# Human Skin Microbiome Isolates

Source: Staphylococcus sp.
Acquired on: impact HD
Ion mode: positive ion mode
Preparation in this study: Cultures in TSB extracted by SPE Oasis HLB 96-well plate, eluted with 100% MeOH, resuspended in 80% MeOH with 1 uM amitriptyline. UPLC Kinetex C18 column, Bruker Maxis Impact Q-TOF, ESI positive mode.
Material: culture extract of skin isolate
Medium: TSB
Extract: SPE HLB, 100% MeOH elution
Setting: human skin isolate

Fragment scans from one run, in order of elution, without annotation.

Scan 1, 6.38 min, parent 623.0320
[331.943,14]
[393.964,29]
[413.970,15]
[415.967,16]
[455.982,22]
[475.989,24]
[477.986,41]
[540.004,100]
[558.015,34]
[623.031,81]

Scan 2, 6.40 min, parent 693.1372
[283.252,7]
[299.251,6]
[311.281,100]
[312.288,20]
[523.466,21]
[675.124,45]
[676.124,33]
[677.122,18]
[678.126,13]
[693.136,83]

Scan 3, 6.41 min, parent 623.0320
[331.942,13]
[393.964,26]
[413.969,16]
[415.966,17]
[455.982,22]
[475.989,26]
[477.985,40]
[540.004,100]
[558.015,36]
[623.031,81]

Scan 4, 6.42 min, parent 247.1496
[98.025,8]
[107.029,9]
[120.050,18]
[124.057,100]
[125.060,5]
[148.059,23]
[154.047,8]
[165.089,6]
[181.071,4]

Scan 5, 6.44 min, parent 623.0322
[331.943,13]
[393.962,25]
[413.969,16]
[415.966,15]
[455.982,20]
[475.989,25]
[477.985,37]
[540.004,100]
[558.016,35]
[623.032,75]

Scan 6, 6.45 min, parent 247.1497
[83.024,4]
[107.029,6]
[120.050,16]
[124.057,100]
[125.060,4]
[148.060,31]
[153.038,3]
[154.047,21]
[165.091,4]
[189.091,4]

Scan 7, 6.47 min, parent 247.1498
[83.022,7]
[98.026,5]
[120.050,18]
[124.057,100]
[125.061,8]
[148.061,22]
[149.061,5]
[154.049,9]
[165.089,11]
[172.090,5]

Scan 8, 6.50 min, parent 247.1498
[70.027,6]
[98.027,6]
[107.028,9]
[120.051,26]
[124.058,100]
[125.060,11]
[148.060,16]
[154.048,18]
[165.089,8]
[172.087,6]

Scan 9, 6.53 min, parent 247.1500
[98.028,5]
[107.028,10]
[120.051,9]
[124.057,100]
[125.061,7]
[148.061,16]
[153.042,5]
[154.046,11]
[165.089,14]
[172.087,5]

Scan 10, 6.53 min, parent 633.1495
[194.983,4]
[223.042,6]
[225.028,3]
[284.999,4]
[286.994,3]
[300.051,4]
[355.058,5]
[357.060,5]
[359.022,3]
[633.149,100]

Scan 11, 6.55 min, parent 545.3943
[148.058,2]
[215.122,3]
[216.094,1]
[216.127,1]
[227.128,1]
[228.124,1]
[283.192,2]
[284.163,1]
[543.380,1]
[545.394,100]

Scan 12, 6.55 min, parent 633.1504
[223.046,5]
[225.027,3]
[286.993,4]
[299.049,4]
[301.048,3]
[355.061,5]
[356.060,4]
[357.059,7]
[358.064,3]
[633.149,100]

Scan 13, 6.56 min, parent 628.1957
[73.008,16]
[223.046,58]
[225.026,33]
[266.983,16]
[284.996,56]
[299.048,52]
[355.060,100]
[356.061,42]
[357.056,26]
[359.018,27]

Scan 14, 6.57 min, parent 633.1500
[194.981,4]
[225.024,6]
[284.996,5]
[286.992,3]
[299.048,4]
[301.048,5]
[355.058,5]
[356.059,4]
[357.059,10]
[633.150,100]

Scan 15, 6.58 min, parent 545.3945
[148.058,3]
[215.122,4]
[216.126,2]
[233.099,1]
[283.184,2]
[489.365,2]
[494.002,1]
[542.339,3]
[543.346,1]
[545.395,100]

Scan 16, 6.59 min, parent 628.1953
[223.044,41]
[224.045,13]
[225.024,26]
[266.983,15]
[284.996,39]
[299.048,38]
[355.060,100]
[356.062,30]
[357.058,17]
[359.019,21]

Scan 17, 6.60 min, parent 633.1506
[194.981,5]
[223.046,6]
[284.996,7]
[286.993,5]
[299.049,6]
[301.047,6]
[355.061,10]
[356.062,7]
[357.057,17]
[633.150,100]

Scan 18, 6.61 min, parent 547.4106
[109.070,1]
[147.052,2]
[148.061,4]
[162.882,2]
[183.128,1]
[253.091,2]
[493.994,2]
[544.340,2]
[545.393,14]
[547.409,100]

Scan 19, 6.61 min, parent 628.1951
[73.009,20]
[223.045,56]
[225.025,36]
[284.995,47]
[299.049,46]
[355.061,100]
[356.061,52]
[357.058,30]
[359.018,30]
[625.032,33]

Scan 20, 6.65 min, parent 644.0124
[255.215,14]
[256.220,3]
[283.249,53]
[284.253,19]
[285.255,3]
[311.280,11]
[640.584,9]
[641.586,6]
[642.425,100]
[644.015,3]

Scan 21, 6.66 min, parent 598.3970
[89.025,1]
[188.084,3]
[299.247,2]
[311.290,2]
[312.284,2]
[312.315,2]
[340.347,2]
[515.352,1]
[596.591,4]
[598.396,100]

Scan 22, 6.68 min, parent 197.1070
[70.026,40]
[72.042,9]
[98.027,50]
[100.042,12]
[124.083,37]
[141.109,10]
[153.040,19]
[154.048,100]
[169.108,19]
[197.107,29]

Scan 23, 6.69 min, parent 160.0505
[105.038,7]
[115.023,31]
[117.027,13]
[130.036,100]
[131.041,17]
[132.051,45]
[142.036,12]
[143.046,22]
[158.033,7]
[160.051,35]

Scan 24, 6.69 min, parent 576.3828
[89.023,2]
[133.057,2]
[144.049,3]
[177.089,2]
[211.125,2]
[223.136,2]
[251.132,3]
[573.417,3]
[576.383,100]

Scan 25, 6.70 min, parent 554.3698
[177.087,3]
[229.137,5]
[245.098,5]
[263.126,3]
[326.195,9]
[360.182,7]
[551.362,4]
[551.637,4]
[552.273,3]
[554.369,100]

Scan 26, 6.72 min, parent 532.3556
[155.055,4]
[166.066,2]
[177.089,3]
[197.106,2]
[229.136,19]
[230.141,4]
[361.184,2]
[495.299,15]
[530.337,4]
[532.355,100]

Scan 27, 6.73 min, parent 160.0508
[115.022,21]
[117.026,7]
[128.020,4]
[130.036,100]
[131.042,10]
[132.052,22]
[142.038,6]
[143.046,25]
[144.048,3]
[160.049,34]

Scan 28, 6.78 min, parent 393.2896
[71.047,3]
[148.997,100]
[150.001,10]
[177.065,3]
[391.192,4]
[393.287,11]

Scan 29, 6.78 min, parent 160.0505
[115.023,31]
[117.027,25]
[118.031,6]
[130.036,100]
[131.044,9]
[132.051,29]
[142.039,6]
[143.047,20]
[158.034,6]
[160.050,38]

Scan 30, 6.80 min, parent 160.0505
[105.035,6]
[115.024,30]
[116.027,8]
[117.026,17]
[130.036,100]
[131.040,5]
[132.051,30]
[142.039,10]
[143.046,27]
[160.051,49]

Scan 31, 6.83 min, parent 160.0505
[115.023,19]
[117.027,10]
[118.035,3]
[130.036,100]
[131.041,13]
[132.052,20]
[142.037,8]
[143.046,29]
[144.056,4]
[160.052,35]

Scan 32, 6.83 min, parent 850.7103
[314.235,8]
[382.303,11]
[383.306,2]
[521.416,2]
[588.477,8]
[589.479,3]
[656.539,4]
[657.536,2]
[848.697,87]
[850.711,100]

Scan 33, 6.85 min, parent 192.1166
[77.000,7]
[79.018,9]
[91.019,4]
[103.021,27]
[105.037,100]
[106.042,6]
[107.016,5]
[135.016,11]
[151.033,4]
[192.113,4]

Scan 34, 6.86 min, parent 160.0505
[115.023,22]
[116.022,6]
[117.027,10]
[130.036,100]
[131.042,18]
[132.052,28]
[142.037,7]
[143.047,21]
[158.035,8]
[160.050,32]

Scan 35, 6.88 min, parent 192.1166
[77.000,4]
[79.017,16]
[91.019,9]
[95.014,4]
[98.027,5]
[103.021,24]
[105.037,100]
[106.040,4]
[107.017,14]
[135.015,8]

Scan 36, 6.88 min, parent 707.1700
[223.045,5]
[225.025,5]
[299.048,8]
[301.045,8]
[355.058,11]
[356.060,8]
[357.059,13]
[358.058,4]
[361.017,5]
[707.171,100]

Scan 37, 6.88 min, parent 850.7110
[314.235,8]
[382.304,7]
[588.475,7]
[656.545,5]
[657.551,3]
[848.696,100]
[850.707,94]

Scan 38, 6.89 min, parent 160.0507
[115.023,27]
[117.026,31]
[120.024,6]
[130.036,100]
[131.042,14]
[132.051,26]
[142.039,11]
[143.044,30]
[144.049,7]
[160.050,43]

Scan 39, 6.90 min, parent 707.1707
[223.046,7]
[284.996,5]
[299.048,7]
[301.047,6]
[355.058,11]
[356.062,7]
[357.059,13]
[359.019,5]
[361.018,5]
[707.170,100]

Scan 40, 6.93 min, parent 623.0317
[331.943,13]
[393.963,25]
[413.970,17]
[415.966,14]
[455.982,21]
[475.989,22]
[477.985,41]
[540.004,100]
[558.015,34]
[623.031,84]

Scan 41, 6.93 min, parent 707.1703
[284.995,5]
[299.049,8]
[301.046,5]
[355.059,11]
[356.060,9]
[357.060,15]
[359.018,5]
[360.021,5]
[361.017,7]
[707.171,100]

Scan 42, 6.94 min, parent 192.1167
[79.017,12]
[91.017,3]
[103.021,28]
[105.013,3]
[105.037,100]
[107.017,6]
[135.017,8]
[149.084,3]

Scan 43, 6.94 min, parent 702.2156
[223.045,58]
[225.025,23]
[284.997,34]
[299.049,51]
[300.051,26]
[355.060,100]
[356.061,41]
[357.060,25]
[359.020,57]
[371.094,22]

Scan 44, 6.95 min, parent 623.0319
[331.942,14]
[393.963,22]
[413.971,16]
[415.965,14]
[455.982,21]
[475.989,25]
[477.985,36]
[540.003,100]
[558.015,33]
[623.032,81]

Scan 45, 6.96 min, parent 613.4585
[148.058,1]
[215.121,2]
[255.216,5]
[256.220,1]
[283.189,2]
[283.247,6]
[284.253,1]
[351.256,1]
[611.439,1]
[613.458,100]

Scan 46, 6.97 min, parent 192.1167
[79.019,12]
[95.013,4]
[103.021,17]
[104.026,4]
[105.037,100]
[106.039,4]
[107.016,9]
[133.048,3]
[135.017,5]
[148.067,3]

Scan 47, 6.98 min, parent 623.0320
[331.943,14]
[393.962,25]
[413.970,15]
[415.966,15]
[455.983,20]
[475.989,23]
[477.985,36]
[540.004,100]
[558.014,31]
[623.032,87]

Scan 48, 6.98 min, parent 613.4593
[148.060,2]
[215.121,2]
[227.122,2]
[255.215,5]
[283.190,1]
[283.249,7]
[284.249,1]
[311.284,1]
[351.260,1]
[613.458,100]

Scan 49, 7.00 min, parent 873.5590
[145.024,1]
[551.343,1]
[617.310,5]
[618.328,1]
[631.334,3]
[632.328,1]
[645.339,4]
[873.557,100]

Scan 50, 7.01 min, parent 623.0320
[331.942,14]
[393.964,26]
[413.970,15]
[415.966,13]
[455.983,19]
[475.988,23]
[477.985,39]
[540.004,100]
[558.016,33]
[623.031,84]

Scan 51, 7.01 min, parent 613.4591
[148.059,2]
[215.118,2]
[255.216,6]
[256.221,2]
[283.189,3]
[283.249,7]
[284.256,2]
[351.255,2]
[611.429,2]
[613.458,100]

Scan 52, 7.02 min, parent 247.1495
[83.025,7]
[98.025,4]
[107.027,7]
[120.051,9]
[124.057,100]
[125.061,6]
[148.060,18]
[154.048,10]
[165.088,7]
[189.089,3]

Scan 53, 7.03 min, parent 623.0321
[331.943,12]
[393.963,25]
[413.971,12]
[415.966,12]
[455.982,19]
[475.988,23]
[477.985,38]
[540.004,100]
[558.014,35]
[623.032,76]

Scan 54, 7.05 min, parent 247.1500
[83.024,5]
[98.026,4]
[107.029,7]
[120.051,13]
[124.057,100]
[125.060,7]
[148.060,18]
[149.063,3]
[154.046,4]
[165.091,5]

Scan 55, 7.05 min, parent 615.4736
[255.215,19]
[256.221,3]
[283.248,21]
[477.984,4]
[540.015,5]
[558.017,4]
[611.917,4]
[612.556,4]
[613.459,23]
[615.474,100]

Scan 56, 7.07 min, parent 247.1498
[83.025,6]
[98.026,4]
[107.027,11]
[120.051,8]
[124.057,100]
[125.061,5]
[148.061,19]
[154.048,5]
[165.088,6]
[189.093,5]

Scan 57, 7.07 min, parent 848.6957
[314.240,1]
[315.239,1]
[382.303,4]
[394.300,1]
[462.370,1]
[520.412,1]
[530.444,1]
[588.474,3]
[656.542,2]
[848.695,100]

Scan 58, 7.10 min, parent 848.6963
[314.234,2]
[380.286,1]
[382.303,2]
[448.354,1]
[450.363,1]
[520.413,1]
[588.480,1]
[656.536,2]
[846.668,1]
[848.696,100]

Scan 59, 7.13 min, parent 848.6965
[314.235,1]
[382.308,2]
[394.309,1]
[462.369,2]
[520.413,1]
[588.472,2]
[589.481,1]
[656.547,2]
[657.540,1]
[848.697,100]

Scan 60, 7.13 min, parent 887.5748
[194.979,2]
[229.136,1]
[299.245,2]
[383.221,3]
[645.344,10]
[646.348,2]
[673.380,1]
[887.575,100]

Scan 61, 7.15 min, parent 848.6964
[314.239,1]
[380.288,1]
[382.302,3]
[450.373,1]
[462.362,3]
[520.416,2]
[588.486,1]
[656.545,1]
[846.630,1]
[848.695,100]

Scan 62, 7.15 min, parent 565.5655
[281.282,15]
[282.265,100]
[283.267,16]
[284.280,12]
[299.293,21]
[309.314,16]
[310.298,94]
[311.301,25]
[327.324,25]
[328.328,8]

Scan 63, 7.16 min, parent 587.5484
[255.212,2]
[437.193,2]
[475.977,1]
[558.012,5]
[585.432,2]
[585.487,2]
[586.038,4]
[587.547,100]

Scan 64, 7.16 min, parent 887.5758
[194.983,2]
[299.246,3]
[383.224,4]
[627.341,3]
[631.339,2]
[645.344,5]
[646.337,2]
[659.365,2]
[884.681,2]
[887.572,100]

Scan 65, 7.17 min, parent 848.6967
[314.235,2]
[382.306,1]
[394.305,2]
[395.303,1]
[462.368,1]
[530.438,1]
[551.502,1]
[588.477,2]
[685.436,1]
[848.696,100]

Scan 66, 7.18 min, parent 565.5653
[281.280,15]
[282.265,86]
[283.270,23]
[284.279,6]
[299.292,20]
[309.315,13]
[310.299,100]
[311.301,20]
[327.324,17]
[328.328,6]

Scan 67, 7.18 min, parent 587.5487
[255.212,1]
[437.189,1]
[438.184,1]
[558.011,6]
[585.445,2]
[585.489,1]
[586.043,2]
[587.548,100]

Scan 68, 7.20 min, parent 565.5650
[281.279,15]
[282.265,97]
[283.267,25]
[284.279,4]
[299.293,15]
[309.312,19]
[310.298,100]
[311.301,18]
[327.327,17]
[565.565,5]

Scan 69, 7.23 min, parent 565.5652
[281.280,15]
[282.265,92]
[283.269,22]
[284.277,5]
[299.291,18]
[309.312,16]
[310.299,100]
[311.300,22]
[327.325,15]
[328.328,4]

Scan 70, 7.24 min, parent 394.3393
[134.068,16]
[135.071,3]
[171.037,1]
[184.861,1]
[282.207,1]
[322.242,4]
[323.248,3]
[337.189,1]
[394.340,100]

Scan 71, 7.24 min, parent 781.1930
[122.067,11]
[223.045,7]
[284.997,8]
[299.049,9]
[355.061,24]
[356.062,17]
[357.059,18]
[360.021,8]
[371.092,8]
[781.190,100]

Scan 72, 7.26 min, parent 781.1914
[105.038,13]
[122.067,16]
[223.044,11]
[299.048,17]
[300.050,10]
[355.059,22]
[356.061,20]
[357.057,25]
[607.392,10]
[781.190,100]

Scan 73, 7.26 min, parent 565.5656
[281.281,17]
[282.265,100]
[283.270,23]
[299.294,14]
[300.294,8]
[309.313,16]
[310.298,100]
[311.302,25]
[327.325,21]
[565.565,8]

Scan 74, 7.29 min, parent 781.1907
[105.037,27]
[122.066,23]
[284.996,14]
[299.050,16]
[355.059,24]
[356.059,22]
[357.059,25]
[551.327,12]
[663.455,14]
[781.192,100]

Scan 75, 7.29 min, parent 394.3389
[123.011,3]
[134.068,11]
[135.075,2]
[322.244,4]
[323.248,6]
[394.339,100]

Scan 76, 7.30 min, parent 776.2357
[223.045,27]
[225.023,22]
[284.997,36]
[299.049,47]
[355.060,100]
[356.059,28]
[357.059,23]
[359.020,45]
[360.019,16]
[371.092,19]

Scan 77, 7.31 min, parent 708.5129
[439.196,15]
[495.261,83]
[496.265,27]
[497.266,8]
[551.325,94]
[552.329,41]
[607.391,100]
[608.394,42]
[663.455,63]
[664.458,18]

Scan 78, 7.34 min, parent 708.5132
[283.246,11]
[439.198,21]
[495.262,84]
[496.267,34]
[551.326,100]
[552.325,32]
[607.393,100]
[608.391,37]
[663.455,84]
[664.460,45]

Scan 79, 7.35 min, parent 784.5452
[105.037,97]
[122.067,100]
[194.981,32]
[495.267,42]
[551.326,49]
[607.390,50]
[608.392,31]
[663.454,39]
[781.193,47]
[782.191,36]

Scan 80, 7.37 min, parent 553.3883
[271.211,22]
[299.244,27]
[313.169,100]
[313.262,24]
[314.171,15]
[314.268,10]
[326.196,10]
[550.627,42]
[551.630,17]
[553.388,26]

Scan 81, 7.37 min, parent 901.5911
[127.012,1]
[299.245,1]
[313.259,1]
[538.503,1]
[617.316,2]
[645.347,4]
[646.364,2]
[647.354,1]
[659.364,2]
[901.591,100]

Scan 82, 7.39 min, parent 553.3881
[271.213,27]
[299.246,49]
[313.169,100]
[313.262,36]
[314.176,14]
[341.296,18]
[537.484,21]
[550.630,52]
[551.634,18]
[553.389,24]

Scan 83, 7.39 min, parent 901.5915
[272.214,1]
[300.251,1]
[405.137,1]
[569.385,1]
[617.321,3]
[645.345,5]
[646.347,3]
[659.358,2]
[687.395,1]
[901.591,100]

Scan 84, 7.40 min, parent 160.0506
[115.024,21]
[117.027,14]
[120.024,5]
[130.036,100]
[131.040,7]
[132.052,25]
[142.038,6]
[143.047,20]
[144.045,4]
[160.050,33]

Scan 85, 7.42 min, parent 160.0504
[105.035,4]
[115.022,21]
[116.024,6]
[117.026,18]
[130.036,100]
[131.040,9]
[132.052,24]
[142.038,10]
[143.045,26]
[160.050,33]

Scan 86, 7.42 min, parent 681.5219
[311.282,4]
[439.199,7]
[495.261,17]
[496.266,5]
[551.326,18]
[552.327,6]
[607.392,17]
[608.395,5]
[663.456,8]
[681.522,100]

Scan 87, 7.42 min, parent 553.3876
[229.136,18]
[245.096,19]
[299.246,13]
[313.168,100]
[313.259,18]
[314.173,23]
[315.168,11]
[550.626,74]
[551.631,31]
[553.388,49]

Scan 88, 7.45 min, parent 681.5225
[311.281,4]
[439.198,5]
[495.263,21]
[496.268,5]
[551.328,15]
[552.327,3]
[607.390,11]
[608.390,5]
[663.453,6]
[681.523,100]

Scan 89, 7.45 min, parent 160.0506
[103.021,5]
[105.037,6]
[115.023,24]
[117.026,11]
[130.036,100]
[131.041,7]
[132.053,27]
[142.036,4]
[143.046,33]
[160.050,32]

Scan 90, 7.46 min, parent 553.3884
[229.135,29]
[237.092,10]
[263.120,11]
[299.243,34]
[313.167,28]
[313.261,33]
[326.194,26]
[537.479,13]
[550.626,100]
[551.636,30]

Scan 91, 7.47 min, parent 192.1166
[77.004,4]
[79.017,15]
[91.020,3]
[95.014,3]
[98.027,3]
[103.021,19]
[105.037,100]
[106.041,7]
[107.018,3]
[135.015,5]

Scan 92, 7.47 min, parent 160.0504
[105.040,3]
[115.024,18]
[117.027,21]
[118.031,7]
[130.036,100]
[131.042,11]
[132.052,19]
[142.038,9]
[143.045,33]
[160.049,30]

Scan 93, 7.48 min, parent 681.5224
[283.189,3]
[283.249,3]
[297.265,3]
[311.283,4]
[495.264,7]
[551.328,8]
[552.331,3]
[607.387,4]
[663.458,3]
[681.523,100]

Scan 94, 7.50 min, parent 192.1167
[79.017,19]
[91.018,6]
[95.016,3]
[103.021,20]
[105.038,100]
[106.041,7]
[107.019,6]
[135.017,7]
[149.078,3]

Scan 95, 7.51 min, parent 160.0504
[103.021,5]
[115.024,23]
[117.027,16]
[118.031,5]
[130.036,100]
[131.042,9]
[132.053,23]
[142.036,5]
[143.046,38]
[160.050,51]

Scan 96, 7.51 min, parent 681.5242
[230.094,7]
[243.117,9]
[283.247,14]
[297.266,9]
[311.285,17]
[495.260,11]
[551.324,11]
[607.387,11]
[663.456,11]
[681.523,100]

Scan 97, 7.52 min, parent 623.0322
[331.943,12]
[393.963,27]
[413.970,17]
[415.966,14]
[455.983,25]
[475.990,24]
[477.985,43]
[540.005,100]
[558.015,33]
[623.032,80]

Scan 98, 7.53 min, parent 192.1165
[79.018,10]
[91.019,5]
[103.022,31]
[105.037,100]
[106.041,7]
[107.018,7]
[124.057,4]
[134.032,6]
[148.063,3]
[192.118,3]

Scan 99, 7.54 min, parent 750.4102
[693.350,2]
[709.384,100]
[710.384,44]
[711.383,48]
[712.384,21]
[713.381,3]

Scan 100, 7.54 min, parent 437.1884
[95.051,5]
[183.129,5]
[211.129,9]
[267.098,5]
[303.107,6]
[435.220,13]
[437.188,100]
